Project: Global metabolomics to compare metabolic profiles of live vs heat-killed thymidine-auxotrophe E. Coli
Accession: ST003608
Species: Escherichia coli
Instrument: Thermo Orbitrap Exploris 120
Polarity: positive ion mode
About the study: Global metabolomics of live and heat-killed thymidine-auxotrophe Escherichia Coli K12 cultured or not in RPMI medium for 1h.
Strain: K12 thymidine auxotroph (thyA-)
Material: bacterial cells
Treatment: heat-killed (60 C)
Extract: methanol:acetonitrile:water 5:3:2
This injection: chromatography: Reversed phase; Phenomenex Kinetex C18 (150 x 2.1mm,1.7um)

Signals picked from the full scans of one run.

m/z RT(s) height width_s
279.120 112 3.9e4 2
113.519 112 3.7e4 5
302.256 112 3.5e4 8
99.512 113 8.6e5 6
172.956 113 3.6e5 9
181.996 113 1.0e5 10
309.264 113 9.5e4 7
142.123 113 4.2e4 3
172.006 113 3.4e4 5
109.101 113 6.3e5 2
184.986 113 4.2e5 14
139.988 113 2.2e5 14
178.991 113 1.7e5 16
145.122 113 1.4e5 2
191.001 113 7.7e4 8
283.188 113 6.1e4 5
245.115 113 5.3e4 2
277.220 113 4.5e4 5
185.115 113 9.2e5 2
163.133 113 4.5e5 2
127.112 113 3.3e5 2
91.505 113 1.5e5 13
158.986 113 1.2e5 10
330.106 113 1.1e5 1
359.309 113 1.1e5 7
309.227 113 9.0e4 2
331.209 113 7.1e4 2
364.181 113 4.0e4 1
261.465 113 3.9e4 9
111.519 113 2.2e5 15
184.485 113 9.7e4 12
107.071 113 6.1e4 2
212.164 113 5.3e4 1
140.996 113 5.2e4 8
230.175 113 4.5e4 1
318.887 113 3.7e4 5
202.509 113 3.6e4 8
156.991 114 2.6e5 12
207.159 114 1.1e5 2
229.141 114 9.4e4 4
425.157 114 6.5e4 2
411.304 114 5.9e4 7
403.176 114 4.7e4 2
420.202 114 3.9e4 2
367.209 114 5.4e5 2
90.507 114 4.3e5 15
327.217 114 3.8e5 2
313.237 114 7.7e4 3
331.248 114 7.6e4 2
339.289 114 6.0e4 12
390.285 114 5.8e4 2
357.286 114 4.8e4 1
223.130 114 4.6e4 4
213.983 114 4.4e4 7
197.037 114 3.5e4 5
221.190 114 3.4e4 4
118.528 114 2.3e5 18
119.014 114 2.2e5 14
349.258 114 1.5e5 3
174.957 114 1.1e5 9
288.175 114 9.5e4 2
371.240 114 9.5e4 2
141.983 114 9.4e4 13
251.161 114 7.3e4 1
176.952 114 4.1e4 9
130.522 114 1.9e5 14
213.185 114 9.8e4 5
233.078 114 7.4e4 2
183.078 114 5.4e4 1
268.063 114 4.4e4 2
253.177 114 4.2e4 3
131.023 114 3.7e4 6
132.531 115 2.6e5 12
114.017 115 7.2e4 13
276.885 115 6.8e4 6
353.145 115 4.8e4 2
308.275 115 3.9e4 5
113.017 115 2.7e5 13
219.195 115 7.5e4 2
183.138 115 6.0e4 6
222.146 115 4.9e4 2
323.147 115 3.8e4 6
464.285 115 3.7e4 3
130.533 116 2.5e5 14
295.151 116 6.7e4 2
200.165 116 5.3e4 2
420.259 116 4.8e4 4
376.233 116 4.4e4 3
367.269 116 4.0e4 1
226.180 116 3.3e5 2
244.191 116 2.9e5 2
109.522 116 2.3e5 17
266.173 116 1.6e5 2
290.269 116 8.7e4 2
384.296 116 5.6e4 2
119.528 116 5.1e4 7
389.251 116 4.8e4 2
316.285 116 4.7e4 2
112.520 116 1.7e5 8
301.285 116 7.2e4 2
